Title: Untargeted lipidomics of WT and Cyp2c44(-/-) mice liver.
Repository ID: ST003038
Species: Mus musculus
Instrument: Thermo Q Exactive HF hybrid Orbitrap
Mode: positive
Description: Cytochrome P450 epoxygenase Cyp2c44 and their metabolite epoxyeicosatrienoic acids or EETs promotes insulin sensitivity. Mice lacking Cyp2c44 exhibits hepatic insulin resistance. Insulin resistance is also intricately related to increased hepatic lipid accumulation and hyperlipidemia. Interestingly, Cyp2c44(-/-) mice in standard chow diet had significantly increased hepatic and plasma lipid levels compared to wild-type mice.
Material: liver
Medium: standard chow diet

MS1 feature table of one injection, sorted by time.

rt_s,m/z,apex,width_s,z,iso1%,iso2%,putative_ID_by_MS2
6,214.0892,4.8e7,34,-,-,-,
26,209.1533,9.7e6,34,-,-,-,C13H21O2+
27,300.2892,1.1e7,32,1,22,-,
27,225.1483,1.0e7,34,-,-,-,C13H21O3+
29,283.2628,2.8e7,32,1,19,-,C18H35O2+
29,281.2473,2.6e7,34,1,20,-,C18H33O2+
29,257.2472,2.0e7,27,1,18,1,
29,263.2367,1.2e7,34,-,-,-,C18H31O+
29,203.1792,1.1e7,33,-,-,-,C15H23+
30,255.2316,1.1e7,33,1,19,-,
79,226.9515,1.1e8,8,1,3,1,
79,362.9261,4.1e7,8,1,6,2,
79,430.9133,3.7e7,8,1,7,3,
79,294.9389,2.9e7,8,1,5,2,
79,498.9005,2.5e7,8,1,8,3,
79,566.8885,1.8e7,7,1,10,4,
79,634.8768,1.3e7,7,1,10,3,
80,242.9254,1.2e7,8,1,3,7,
80,216.9227,1.1e7,8,1,3,33,
81,216.1707,1.8e7,11,1,11,-,C10H22N3O2+
83,229.2023,7.4e7,13,1,12,-,C11H25N4O+
84,299.2078,1.9e7,5,1,15,-,
86,273.2284,4.5e7,11,1,14,-,C13H29N4O2+
86,255.1815,2.4e7,12,1,12,-,
88,277.1634,2.3e7,13,1,10,4,
89,290.1597,2.2e7,13,1,14,-,C13H24NO6+
89,272.1492,2.1e7,11,1,15,-,
89,261.2284,1.3e7,8,1,13,-,
89,274.1648,4.3e7,11,1,14,-,C13H24NO5+
89,260.1492,2.2e7,12,1,14,-,C12H22NO5+
89,336.2015,2.2e7,11,1,17,-,
89,332.1703,1.8e7,11,1,16,-,C15H26NO7+
91,262.1648,1.8e7,11,1,14,-,
91,332.2066,1.6e7,15,1,18,-,
91,346.1857,1.1e7,15,1,18,-,
91,227.1277,1.0e7,11,1,12,-,
92,244.1543,1.7e7,10,1,14,-,C12H22NO4+
92,302.1597,1.4e7,11,1,14,-,
92,390.2119,1.1e7,22,-,-,-,
94,318.1910,5.3e7,10,1,16,2,C15H28NO6+
95,374.2170,1.9e7,18,1,20,-,C18H32NO7+
96,348.2014,2.8e7,12,1,18,-,C16H30NO7+
96,320.2066,2.3e7,11,1,18,-,
96,316.1754,1.8e7,15,1,16,-,C15H26NO6+
96,330.1911,1.2e7,15,1,17,-,C16H28NO6+
97,306.1909,1.2e7,14,1,15,-,C14H28NO6+
98,392.2275,3.8e7,10,1,21,-,C18H34NO8+
98,258.1699,1.4e7,8,1,13,-,C13H24NO4+
99,288.1804,2.6e7,11,1,15,-,C14H26NO5+
99,408.2224,1.6e7,11,1,20,-,C18H34NO9+
99,376.1963,1.2e7,16,1,17,-,
99,290.1960,1.1e7,12,1,16,-,
99,450.2693,1.1e7,17,1,27,-,
100,334.1859,9.1e7,7,1,16,2,C15H28NO7+
101,246.1699,1.1e8,5,1,13,-,C12H24NO4+
101,229.1434,7.3e7,5,1,14,-,C12H21O4+
101,211.1326,4.2e7,5,1,13,-,C12H19O3+
101,364.2327,1.5e7,7,1,18,-,
101,360.2378,1.2e7,20,1,21,-,
102,360.2013,1.5e7,20,1,18,-,C17H30NO7+
102,300.1805,1.2e7,7,1,16,-,C15H26NO5+
103,432.2586,1.1e7,31,1,23,-,
104,302.1961,3.5e7,6,1,16,-,
104,304.1754,3.3e7,9,1,15,-,C14H26NO6+
104,322.1859,2.2e7,6,1,16,-,C14H28NO7+
104,358.2221,1.4e7,23,1,22,-,
105,434.2379,1.1e7,22,1,22,-,
106,376.2327,2.9e7,13,1,22,-,C18H34NO7+
107,380.2275,5.0e7,7,1,20,3,C17H34NO8+
107,288.2168,2.1e7,5,1,17,-,C15H30NO4+
107,271.1902,1.8e7,5,1,17,-,C15H27O4+
111,402.2482,1.4e7,32,1,24,-,
111,274.2012,1.1e7,5,1,14,-,C14H28NO4+
112,318.1911,4.9e7,8,1,16,-,C15H28NO6+
112,448.2535,9.8e6,31,1,25,-,
113,346.2222,1.9e7,9,1,18,-,C17H32NO6+
113,420.2589,2.0e7,9,1,23,-,C20H38NO8+
114,436.2537,1.4e7,30,1,24,-,C20H38NO9+
118,404.2066,3.9e7,4,1,24,-,C22H30NO6+
118,387.1800,1.7e7,4,1,24,-,
118,253.1798,1.0e7,7,1,17,-,
119,362.2172,4.9e7,13,1,19,2,C17H32NO7+
119,418.2431,2.1e7,29,1,23,-,
121,452.2487,1.9e7,8,1,24,-,
122,274.2741,2.0e7,3,1,17,-,
124,255.1954,2.0e7,8,1,17,-,C15H27O3+
127,378.2120,6.4e7,7,1,19,3,C17H32NO8+
146,378.2121,5.8e7,6,1,19,3,C17H32NO8+
153,273.1850,1.8e7,12,1,20,-,
154,362.2174,1.5e7,8,1,19,-,C17H32NO7+
183,297.2425,1.9e7,9,1,19,2,C18H33O3+
204,294.2065,5.4e7,8,1,18,2,C17H28NO3+
217,293.1749,1.7e7,7,1,18,-,C17H25O4+
232,269.2476,3.0e7,5,1,19,2,C17H33O2+
232,286.2741,1.4e7,8,1,19,-,C17H36NO2+
235,295.2267,1.6e7,8,1,20,-,C18H31O3+
237,568.3396,4.4e8,6,1,33,7,
237,353.2320,1.8e7,8,1,22,3,
237,590.3212,1.5e7,6,1,33,8,
237,1135.6715,1.1e7,6,1,71,25,
241,275.2005,4.2e7,6,1,20,2,C18H27O2+
246,526.2920,2.1e8,7,1,31,6,LPE 22:6; C27H44NO7P [M+H]+
247,494.3233,3.9e7,5,1,28,5,
248,295.2266,1.8e7,7,1,19,-,
249,544.3388,2.5e8,7,1,32,6,LPC 20:4; C28H50NO7P [M+H]+
250,568.3394,2.0e8,5,1,34,7,
255,520.3388,5.5e8,6,1,29,5,
255,1039.6726,1.5e7,6,1,59,20,
255,542.3203,1.2e7,6,1,29,-,C26H50NO7P [M+Na]+
258,526.2914,1.3e8,6,1,31,6,
258,502.2923,9.1e7,6,1,28,5,
258,303.2317,1.1e7,11,1,21,2,
262,570.3556,1.5e7,7,1,33,7,LPC 22:5; C30H52NO7P [M+H]+
263,544.3393,9.5e7,7,1,32,6,
264,478.2925,3.9e7,7,1,27,4,
265,339.2895,1.8e7,5,1,25,-,
265,356.3161,1.6e7,5,1,24,-,C21H42NO3+
270,528.3073,1.1e7,6,1,30,-,LPE 22:5; C27H46NO7P [M+H]+
271,520.3391,3.1e8,6,1,29,6,
271,502.2925,6.0e7,7,1,29,5,
274,482.3239,2.9e7,6,1,26,5,
277,300.2899,4.3e7,10,1,20,2,
279,478.2927,3.4e7,6,1,25,4,
280,366.3368,3.4e7,6,1,25,4,
281,403.2327,1.1e7,4,1,21,-,
282,546.3551,4.3e7,6,1,32,6,LPC 20:3; C28H52NO7P [M+H]+
297,546.3547,1.7e7,6,1,32,6,LPC 20:3; C28H52NO7P [M+H]+
299,496.3391,2.8e8,6,1,27,5,C24H51NO7P+
304,400.3421,1.1e7,6,1,27,-,C23H46NO4+
305,309.2426,2.7e7,4,1,20,-,C19H33O3+
308,454.2924,3.1e7,5,1,23,4,LPE 16:0; C21H44NO7P [M+H]+
308,408.3235,1.6e7,5,1,24,4,Miltefosine; C21H47NO4P [M]+
310,311.2943,4.6e7,4,1,22,2,
310,328.3210,3.0e7,4,1,23,-,C20H42NO2+
310,529.3981,1.6e7,4,1,30,6,
311,522.3543,2.3e8,5,1,29,5,C26H53NO7P+
311,596.3556,1.0e7,4,1,29,-,
313,1017.6879,1.8e7,4,1,57,20,
315,496.3385,2.5e9,7,1,27,5,
315,991.6722,2.6e8,5,1,51,17,C48H101N2O14P2+
317,342.3363,2.4e7,5,1,24,-,
317,303.2316,1.3e7,6,1,23,-,
319,518.3205,1.7e7,5,1,24,-,LPC 16:0; C24H50NO7P [M+Na]+
320,580.3606,1.4e8,6,1,32,7,
321,502.3153,3.9e7,5,1,31,6,C29H44NO6+
321,668.4139,2.7e7,6,1,37,10,
321,480.3077,1.6e7,5,1,25,-,LPE 18:1; C23H46NO7P [M+H]+
322,682.4297,1.2e7,5,1,34,9,
323,454.2920,5.4e8,5,1,24,4,
323,847.4833,8.5e7,5,1,50,20,
323,907.5796,3.5e7,5,1,48,15,C42H89N2O14P2+
324,529.3979,1.7e8,5,1,30,5,
325,368.3518,5.0e7,5,1,24,3,
325,975.6414,1.1e7,5,1,52,18,
325,528.3917,1.0e7,5,-,-,-,
326,522.3545,5.2e8,5,1,29,5,
326,594.3762,4.6e7,8,1,32,7,
328,538.3128,2.8e7,7,1,27,5,C25H49NO9P+
329,606.3756,1.3e7,6,1,32,-,
330,398.3627,2.0e7,5,1,27,-,C24H48NO3+
330,381.3362,1.4e7,5,1,25,-,
332,487.3515,1.5e7,5,1,26,-,
332,708.4458,1.4e7,6,1,42,13,
334,480.3080,2.5e8,5,1,26,4,C23H47NO7P+
337,259.2057,2.9e7,6,1,20,2,C18H27O+
337,622.3726,1.4e7,10,1,34,-,C30H57NO10P+
338,847.4835,9.6e6,6,1,50,18,
339,548.3705,1.4e7,5,1,31,-,
340,510.3553,3.9e7,5,1,29,5,
341,654.3331,2.7e7,5,1,37,8,
341,622.4088,1.1e7,6,1,36,6,C31H61NO9P [M]+
342,646.4092,2.5e7,5,1,37,-,
344,482.3605,5.0e7,5,1,27,5,C24H53NO6P+
344,504.3423,4.1e7,3,1,27,-,
345,658.4100,1.5e7,5,1,39,-,
346,574.4043,1.4e7,4,1,37,7,
349,510.3550,1.9e8,5,1,28,5,
349,601.3350,2.5e7,5,1,30,7,
349,583.3244,1.2e7,5,1,29,-,
349,618.3622,1.1e7,5,1,31,-,
351,526.3135,2.4e7,5,1,27,6,
352,508.3761,4.1e7,5,1,30,-,
353,660.4249,2.1e7,5,1,40,-,
354,456.4048,1.2e7,6,1,31,-,C27H54NO4+
357,468.3081,2.4e7,5,1,25,4,LPE 17:0; C22H46NO7P [M+H]+
357,672.4245,1.4e7,5,1,40,-,C35H63NO9P+
360,620.4099,7.2e8,5,1,39,10,
360,642.3915,3.5e7,5,1,40,10,
360,1239.8087,1.0e7,4,1,78,-,
363,650.4399,3.0e7,8,1,36,8,
365,428.3731,4.5e7,5,1,27,-,
367,524.3705,5.4e8,3,1,29,5,
367,546.3522,1.8e8,4,1,29,5,C26H54NNaO7P+
367,646.4258,9.7e7,4,1,41,11,
367,686.4400,3.3e7,4,1,41,-,
367,562.3269,2.0e7,4,1,32,9,
368,673.4368,2.3e7,3,1,46,12,
368,870.5508,2.0e7,5,1,49,-,
368,269.2264,1.5e7,13,1,20,-,
368,462.3702,1.3e7,3,1,31,-,
